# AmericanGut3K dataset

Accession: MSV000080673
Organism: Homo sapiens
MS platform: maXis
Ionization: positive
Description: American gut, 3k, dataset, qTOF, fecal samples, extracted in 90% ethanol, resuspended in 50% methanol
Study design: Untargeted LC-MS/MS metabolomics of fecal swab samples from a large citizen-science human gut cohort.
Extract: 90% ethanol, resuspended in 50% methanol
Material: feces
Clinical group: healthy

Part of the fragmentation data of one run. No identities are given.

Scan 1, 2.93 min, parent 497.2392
mz | Abund
437.2352 | 13
438.2415 | 2
495.2407 | 100
497.2403 | 10

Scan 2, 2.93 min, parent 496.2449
mz | Abund
122.9479 | 2
360.1291 | 3
437.2354 | 45
438.2425 | 11
488.3777 | 2
493.1369 | 3
494.2336 | 2
496.2451 | 100

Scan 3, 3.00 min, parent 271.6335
mz | Abund
109.0482 | 19
145.1902 | 18
156.0136 | 31
163.0285 | 30
183.0770 | 32
189.0447 | 50
207.0555 | 28
225.0677 | 17
227.1025 | 36
233.0445 | 27
233.0721 | 100
234.0757 | 17
249.1143 | 45
251.0819 | 59

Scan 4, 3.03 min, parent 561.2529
mz | Abund
103.0380 | 11
121.0646 | 8
198.0727 | 11
243.0818 | 10
244.0589 | 8
269.1811 | 10
283.1001 | 8
290.9617 | 11
322.9656 | 19
363.9196 | 9
499.5515 | 9
543.3028 | 9
559.2938 | 9
561.2484 | 100

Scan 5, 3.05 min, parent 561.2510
mz | Abund
89.0604 | 81
133.0868 | 23
177.1173 | 38
219.0450 | 12
219.1191 | 15
259.0346 | 13
275.9391 | 21
309.1906 | 14
353.2285 | 14
489.8866 | 15
503.3125 | 14
533.8272 | 13
547.3310 | 75
561.2504 | 100

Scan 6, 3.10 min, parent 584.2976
mz | Abund
103.0396 | 3
131.0865 | 4
213.0822 | 3
259.1698 | 3
273.0951 | 3
347.2661 | 3
382.8157 | 3
393.9576 | 3
460.7181 | 3
477.9986 | 3
482.2698 | 3
525.2906 | 47
526.2917 | 17
584.2974 | 100

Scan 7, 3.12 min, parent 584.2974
mz | Abund
123.0452 | 11
140.9957 | 14
187.0123 | 13
246.0078 | 13
275.1563 | 13
319.1349 | 13
322.0979 | 11
350.9345 | 11
448.4821 | 13
449.1434 | 14
465.0420 | 12
525.2913 | 54
558.0284 | 30
584.2948 | 100

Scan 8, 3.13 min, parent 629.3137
mz | Abund
267.0634 | 4
280.9547 | 3
311.1152 | 5
316.1667 | 4
356.0835 | 3
394.0107 | 4
419.2068 | 3
429.0579 | 3
447.9850 | 3
571.2531 | 3
578.0751 | 4
583.2599 | 4
609.0057 | 3
629.3123 | 100

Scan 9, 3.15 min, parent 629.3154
mz | Abund
161.0039 | 5
346.0222 | 5
354.9557 | 6
373.0626 | 5
415.1716 | 4
423.0407 | 6
451.1160 | 6
464.2966 | 5
543.6069 | 6
551.1672 | 5
569.3190 | 11
626.0526 | 6
627.3196 | 93
629.3119 | 100

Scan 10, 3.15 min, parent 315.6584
mz | Abund
133.0856 | 31
134.0881 | 17
144.0798 | 16
166.0890 | 16
188.1107 | 15
189.0422 | 20
196.0880 | 27
218.0980 | 38
233.0700 | 17
249.1124 | 17
283.1026 | 22
293.1425 | 48
298.1210 | 21
315.6603 | 100

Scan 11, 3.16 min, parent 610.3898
mz | Abund
87.0445 | 5
89.0600 | 39
131.0696 | 3
133.0856 | 28
134.0893 | 4
177.1113 | 18
221.1423 | 3
265.1607 | 3
309.1853 | 4
591.3597 | 50
592.3647 | 12
593.3690 | 3
608.3845 | 100
610.3957 | 9

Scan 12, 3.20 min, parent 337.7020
mz | Abund
89.0597 | 100
133.0870 | 55
143.0771 | 14
144.0794 | 34
145.0189 | 20
166.0912 | 46
188.1045 | 25
189.0404 | 22
210.1175 | 51
232.1275 | 23
240.1077 | 17
251.0847 | 17
277.0925 | 20
315.1560 | 17

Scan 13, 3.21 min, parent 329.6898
mz | Abund
89.0594 | 87
129.0673 | 20
133.0856 | 75
153.0830 | 26
166.0894 | 89
167.0962 | 22
177.1118 | 100
188.1031 | 32
192.8937 | 21
195.0932 | 27
226.9558 | 19
247.1020 | 25
283.9105 | 34
306.1442 | 29

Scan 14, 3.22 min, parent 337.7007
mz | Abund
89.0606 | 68
117.0941 | 30
144.0748 | 100
152.0591 | 30
166.0686 | 34
177.1101 | 79
207.0547 | 29
207.0869 | 32
211.0934 | 58
232.1294 | 61
246.1997 | 39
261.0242 | 30
277.0951 | 61
329.1869 | 44

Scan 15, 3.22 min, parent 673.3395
mz | Abund
243.0856 | 2
306.9926 | 2
337.2112 | 2
343.3914 | 2
353.2122 | 2
354.4083 | 2
446.8085 | 3
493.1737 | 2
589.7982 | 2
613.3369 | 13
614.3380 | 4
671.2703 | 4
671.3466 | 100
673.3417 | 24

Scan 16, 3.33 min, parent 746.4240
mz | Abund
160.9911 | 2
235.0653 | 2
438.2404 | 2
499.9811 | 2
526.5844 | 4
574.0031 | 2
587.4296 | 2
595.5394 | 2
599.0624 | 2
616.7705 | 2
647.4244 | 2
742.4744 | 5
744.3616 | 2
746.4247 | 100

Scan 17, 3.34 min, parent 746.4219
mz | Abund
326.1534 | 4
391.1910 | 5
431.0241 | 4
433.9793 | 5
454.0175 | 4
492.2473 | 4
533.9473 | 4
560.1547 | 5
601.0660 | 4
636.6730 | 5
679.0835 | 4
694.5162 | 4
700.0322 | 4
746.4257 | 100

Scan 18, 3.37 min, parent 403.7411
mz | Abund
89.0592 | 100
133.0869 | 75
144.0773 | 46
166.0911 | 38
177.1130 | 47
188.1035 | 37
210.1175 | 26
221.1400 | 13
232.1309 | 17
254.1468 | 28
276.1564 | 11
384.2381 | 27
395.2325 | 37
395.7247 | 17

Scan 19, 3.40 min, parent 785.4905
mz | Abund
89.0602 | 100
132.9883 | 38
133.0846 | 75
134.0899 | 36
159.1129 | 26
191.0857 | 27
333.1428 | 27
425.0812 | 27
543.9271 | 29
545.9570 | 26
694.8083 | 28
705.2401 | 30
722.0554 | 31
767.4489 | 31

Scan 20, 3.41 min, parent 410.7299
mz | Abund
89.0586 | 64
103.0380 | 95
103.1126 | 32
166.0534 | 42
166.0909 | 83
173.0820 | 42
178.9967 | 33
182.0884 | 36
184.0993 | 39
339.2170 | 40
375.0356 | 33
379.2056 | 34
381.2228 | 35
409.1456 | 100

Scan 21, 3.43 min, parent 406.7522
mz | Abund
80.0563 | 21
87.0461 | 7
89.0592 | 81
102.0684 | 14
124.0800 | 13
133.0869 | 100
146.0938 | 16
155.1002 | 18
164.0988 | 6
175.0999 | 4
177.1118 | 60
199.1268 | 13
221.1415 | 9
239.1492 | 4

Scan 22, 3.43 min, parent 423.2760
mz | Abund
89.0589 | 100
131.0694 | 16
133.0857 | 49
177.1146 | 29
188.1042 | 50
199.1294 | 19
210.1228 | 23
221.1372 | 20
232.1319 | 24
254.1414 | 22
406.2520 | 43
406.7529 | 22
417.2368 | 44
421.7206 | 22

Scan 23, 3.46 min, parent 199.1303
mz | Abund
114.9559 | 5
115.0870 | 3
124.9674 | 10
135.9474 | 14
142.0266 | 6
148.8629 | 6
149.0554 | 5
154.1208 | 6
158.9635 | 8
176.9264 | 4
181.1178 | 4
187.1247 | 10
199.1301 | 100

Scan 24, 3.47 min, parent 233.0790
mz | Abund
88.0697 | 1
102.0540 | 2
120.0695 | 2
121.0685 | 2
182.9920 | 2
186.1835 | 2
188.1070 | 2
189.9549 | 2
191.0208 | 1
195.1225 | 2
201.0941 | 2
213.0582 | 2
217.0340 | 2
233.0780 | 100

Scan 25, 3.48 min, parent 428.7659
mz | Abund
80.0543 | 11
89.0584 | 96
90.0646 | 12
102.0661 | 15
103.0408 | 10
124.0810 | 24
133.0857 | 100
146.0961 | 18
155.0993 | 48
177.1144 | 65
199.1248 | 47
221.1381 | 48
243.1508 | 13
283.1841 | 10

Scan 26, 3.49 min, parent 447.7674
mz | Abund
89.0591 | 96
133.0858 | 100
144.0773 | 55
166.0899 | 47
171.9711 | 12
177.1124 | 61
188.1007 | 26
210.1146 | 28
232.1214 | 17
243.1539 | 15
254.1438 | 20
428.2655 | 12
439.2505 | 46
439.7643 | 14

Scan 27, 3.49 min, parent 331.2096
mz | Abund
129.0282 | 2
131.0583 | 2
174.9762 | 2
177.0164 | 2
187.0002 | 2
197.0613 | 2
227.2061 | 2
231.1078 | 1
261.0231 | 2
293.1313 | 1
297.9041 | 2
329.1552 | 2
329.2016 | 12
331.2094 | 100

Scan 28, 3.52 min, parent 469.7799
mz | Abund
89.0598 | 85
133.0859 | 100
144.0768 | 41
166.0897 | 27
177.1118 | 34
188.1023 | 24
210.1195 | 20
221.1374 | 30
232.1326 | 27
254.1420 | 21
450.2749 | 22
458.7878 | 24
461.2651 | 33
461.7698 | 41

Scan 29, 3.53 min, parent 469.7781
mz | Abund
89.0609 | 100
133.0871 | 98
161.1202 | 20
166.0903 | 61
177.1154 | 43
188.1040 | 36
199.1255 | 28
221.1408 | 32
276.1526 | 36
450.2748 | 20
458.7949 | 32
461.2616 | 47
461.7675 | 76
462.2786 | 34

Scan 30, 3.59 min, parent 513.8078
mz | Abund
89.0599 | 100
133.0823 | 27
144.0749 | 34
166.0900 | 32
177.1123 | 39
188.1024 | 25
221.1369 | 49
243.1525 | 22
276.1547 | 50
503.3253 | 45
505.3001 | 94
505.7883 | 40
512.2495 | 26
513.8058 | 85

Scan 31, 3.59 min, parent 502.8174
mz | Abund
89.0590 | 91
97.0989 | 12
133.0843 | 79
144.0734 | 12
166.0917 | 43
177.1133 | 32
188.1029 | 25
205.0984 | 12
210.1222 | 14
221.1378 | 17
243.1589 | 32
274.1814 | 13
494.3053 | 26
501.2614 | 100

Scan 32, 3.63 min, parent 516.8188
mz | Abund
87.0428 | 7
89.0593 | 92
102.0676 | 13
124.0801 | 12
133.0847 | 100
134.0906 | 9
155.0987 | 28
164.1038 | 8
177.1132 | 70
199.1262 | 12
221.1390 | 33
256.1631 | 7
309.1917 | 10
495.2812 | 6

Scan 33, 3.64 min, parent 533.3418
mz | Abund
89.0583 | 64
133.0862 | 100
134.0924 | 16
144.0768 | 41
166.0899 | 26
177.1134 | 64
188.1031 | 17
232.1281 | 16
276.1471 | 16
298.1626 | 17
524.8285 | 59
527.3095 | 48
527.8180 | 33
531.2544 | 19

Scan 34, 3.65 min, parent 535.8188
mz | Abund
89.0591 | 93
133.0841 | 100
144.0776 | 19
177.1127 | 84
188.1040 | 42
193.0533 | 19
221.1390 | 28
254.1444 | 24
519.2350 | 21
524.8254 | 36
527.3036 | 73
527.8035 | 26
533.3444 | 19
535.8227 | 83

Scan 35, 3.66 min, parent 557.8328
mz | Abund
87.0492 | 20
89.0595 | 99
133.0858 | 70
177.1131 | 26
188.1031 | 23
221.1386 | 25
232.1305 | 74
254.1515 | 23
502.8182 | 16
546.8378 | 29
547.3521 | 27
547.8489 | 17
549.3232 | 54
557.8261 | 100

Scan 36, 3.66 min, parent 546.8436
mz | Abund
89.0596 | 100
133.0848 | 84
144.0779 | 9
166.0900 | 9
177.1132 | 41
188.1057 | 10
199.1279 | 11
221.1358 | 16
222.1463 | 13
232.1315 | 13
265.1694 | 13
326.2548 | 8
419.2176 | 9
545.2864 | 26

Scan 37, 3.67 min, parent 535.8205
mz | Abund
80.0539 | 12
89.0603 | 100
102.0681 | 15
133.0854 | 77
146.0981 | 13
155.0979 | 25
177.1146 | 66
178.1170 | 14
193.0476 | 37
199.1245 | 43
221.1380 | 51
243.1485 | 12
265.1673 | 12
527.3006 | 16

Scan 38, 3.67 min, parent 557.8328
mz | Abund
89.0590 | 92
133.0856 | 66
166.0876 | 17
177.1141 | 50
188.1058 | 29
210.1170 | 26
221.1394 | 22
232.1301 | 45
254.1447 | 20
547.3351 | 16
549.3180 | 100
549.8215 | 35
555.8507 | 29
557.8336 | 75

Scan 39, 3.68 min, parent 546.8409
mz | Abund
80.0571 | 16
89.0593 | 80
133.0868 | 100
144.0749 | 34
166.0934 | 15
177.1117 | 75
199.1282 | 23
210.1219 | 16
221.1398 | 27
243.1487 | 24
254.1456 | 28
538.3215 | 11
545.2900 | 57
546.8357 | 18

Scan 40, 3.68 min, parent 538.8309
mz | Abund
80.0545 | 11
89.0604 | 65
102.0692 | 12
124.0820 | 20
133.0855 | 100
142.0904 | 9
146.0939 | 15
155.0961 | 17
177.1155 | 38
199.1266 | 13
221.1356 | 19
287.1807 | 9
309.1934 | 17
538.8240 | 10

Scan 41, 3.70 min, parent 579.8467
mz | Abund
89.0606 | 50
133.0859 | 54
166.0913 | 27
177.1113 | 45
193.0522 | 17
210.1180 | 16
221.1390 | 28
563.2689 | 21
568.8578 | 34
569.3600 | 29
571.3340 | 49
571.8373 | 63
577.8598 | 18
579.8458 | 100

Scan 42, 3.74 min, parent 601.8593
mz | Abund
89.0605 | 60
133.0870 | 84
144.0774 | 22
177.1111 | 58
221.1373 | 16
254.1430 | 15
590.8676 | 29
591.3650 | 17
593.3583 | 54
593.8495 | 78
594.3553 | 27
599.3765 | 16
600.0662 | 15
601.8645 | 100

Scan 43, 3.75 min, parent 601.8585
mz | Abund
89.0603 | 64
133.0844 | 61
177.1118 | 65
210.1183 | 26
221.1375 | 29
232.1265 | 38
276.1582 | 44
336.1259 | 27
590.8810 | 24
591.3491 | 21
593.3553 | 52
593.8477 | 30
594.3570 | 28
601.8647 | 100

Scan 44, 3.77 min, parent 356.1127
mz | Abund
113.0585 | 6
147.0461 | 11
151.0617 | 6
174.0527 | 35
175.0589 | 7
176.0709 | 14
181.0534 | 9
238.0887 | 12
313.0952 | 9
321.1103 | 7
324.0821 | 9
325.1318 | 6
328.1132 | 10
356.1161 | 100

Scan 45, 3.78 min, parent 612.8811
mz | Abund
80.0538 | 22
89.0574 | 60
133.0862 | 100
144.0772 | 18
146.0949 | 15
177.1125 | 25
210.1174 | 37
221.1401 | 19
243.1475 | 17
254.1457 | 16
397.2379 | 21
509.8205 | 14
609.8494 | 18
611.3282 | 38

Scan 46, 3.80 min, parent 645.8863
mz | Abund
89.0609 | 37
122.0636 | 20
133.0860 | 92
144.0779 | 24
166.0909 | 25
177.1119 | 47
254.1421 | 16
635.3982 | 23
637.3840 | 27
637.8717 | 35
643.4052 | 46
643.9062 | 34
644.0031 | 50
645.8799 | 100

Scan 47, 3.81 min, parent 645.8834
mz | Abund
89.0597 | 79
133.0858 | 76
188.0965 | 12
199.1240 | 21
251.0726 | 12
434.5183 | 11
482.0502 | 12
622.0302 | 14
634.8968 | 12
637.3768 | 23
637.8707 | 16
643.4128 | 24
644.0094 | 39
645.8855 | 100

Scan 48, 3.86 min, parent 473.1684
mz | Abund
177.1143 | 9
196.0924 | 7
291.0884 | 7
292.0910 | 12
304.0945 | 6
306.0711 | 8
319.0903 | 7
320.0932 | 9
321.1007 | 9
334.1104 | 12
336.1227 | 100
337.1294 | 25
434.7757 | 6
473.1680 | 61

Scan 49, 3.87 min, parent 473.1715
mz | Abund
89.0602 | 24
133.0806 | 12
166.0877 | 13
174.0829 | 11
177.1111 | 14
292.0962 | 12
298.1690 | 10
306.0760 | 11
320.0966 | 9
321.0952 | 34
336.1227 | 100
337.1294 | 21
338.1361 | 12
473.1700 | 87

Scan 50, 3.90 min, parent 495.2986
mz | Abund
89.0607 | 33
133.0878 | 12
155.1004 | 9
188.1063 | 24
199.1302 | 9
210.1168 | 18
232.1338 | 14
243.1488 | 9
396.3255 | 87
397.3296 | 13
414.3402 | 100
415.3402 | 47
416.3399 | 13
495.3010 | 24

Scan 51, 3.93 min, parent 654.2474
mz | Abund
109.0768 | 6
197.0300 | 6
243.1565 | 6
278.0792 | 8
293.1059 | 12
305.1007 | 6
306.0750 | 10
321.0958 | 9
336.1247 | 100
337.1212 | 23
337.1584 | 6
572.0054 | 6
622.0274 | 6
654.2476 | 25

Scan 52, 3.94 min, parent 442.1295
mz | Abund
85.0636 | 6
131.0540 | 6
218.9725 | 6
248.8667 | 6
278.0865 | 15
306.0734 | 10
334.0728 | 9
334.9986 | 6
399.1084 | 16
409.1866 | 6
410.1175 | 6
427.1022 | 28
429.1205 | 6
442.1239 | 100

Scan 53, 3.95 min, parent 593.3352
mz | Abund
136.0776 | 6
210.1163 | 9
285.1562 | 23
286.1620 | 12
299.1732 | 6
343.1644 | 83
344.1703 | 100
345.1785 | 22
468.2518 | 17
469.2544 | 12
470.2661 | 11
546.8456 | 6
591.3184 | 24
593.3368 | 94

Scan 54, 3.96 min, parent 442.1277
mz | Abund
99.9923 | 3
201.0721 | 3
278.0810 | 5
281.0912 | 3
306.0783 | 4
307.0732 | 4
334.0674 | 5
399.1113 | 6
410.0732 | 3
412.1895 | 4
427.1100 | 26
428.1088 | 15
439.2365 | 3
442.1269 | 100

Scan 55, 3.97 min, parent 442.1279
mz | Abund
117.0716 | 4
211.1210 | 5
278.0838 | 8
279.0900 | 5
306.0777 | 8
334.0762 | 11
335.0688 | 4
342.1119 | 4
399.1060 | 6
404.2346 | 4
425.0952 | 4
427.1047 | 26
428.1136 | 8
442.1281 | 100

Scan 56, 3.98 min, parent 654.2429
mz | Abund
192.1014 | 6
227.1058 | 5
248.9288 | 6
280.1596 | 6
320.0918 | 6
321.1029 | 23
336.1243 | 100
337.1270 | 11
380.9545 | 6
477.1552 | 6
501.4885 | 6
597.5378 | 5
623.4371 | 5
654.2407 | 15

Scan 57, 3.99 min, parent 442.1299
mz | Abund
278.0796 | 7
281.0172 | 2
299.0962 | 2
306.0743 | 4
325.2896 | 3
334.0746 | 5
335.0826 | 3
373.9088 | 2
399.1117 | 6
405.2298 | 2
425.4668 | 3
427.1043 | 17
428.0988 | 3
442.1284 | 100

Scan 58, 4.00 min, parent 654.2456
mz | Abund
271.0000 | 4
278.0709 | 5
292.0905 | 8
306.0816 | 5
320.0966 | 5
321.0998 | 22
322.1042 | 9
336.1234 | 100
337.1267 | 17
496.0017 | 3
513.2582 | 3
601.3043 | 4
605.0436 | 4
654.2498 | 26

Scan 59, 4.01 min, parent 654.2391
mz | Abund
235.9114 | 5
253.1189 | 5
278.0776 | 8
292.0979 | 7
306.0819 | 12
320.0903 | 22
321.1036 | 27
336.1244 | 100
337.1221 | 21
423.8569 | 5
493.2121 | 5
606.0776 | 5
629.5174 | 5
654.2477 | 29

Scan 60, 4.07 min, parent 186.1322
mz | Abund
75.0250 | 7
121.0677 | 5
125.9896 | 5
127.0930 | 5
140.0701 | 4
143.0565 | 4
143.9944 | 4
145.1043 | 15
163.1158 | 100
164.1210 | 7
167.1426 | 5
181.1264 | 20
181.9523 | 8
186.1301 | 19
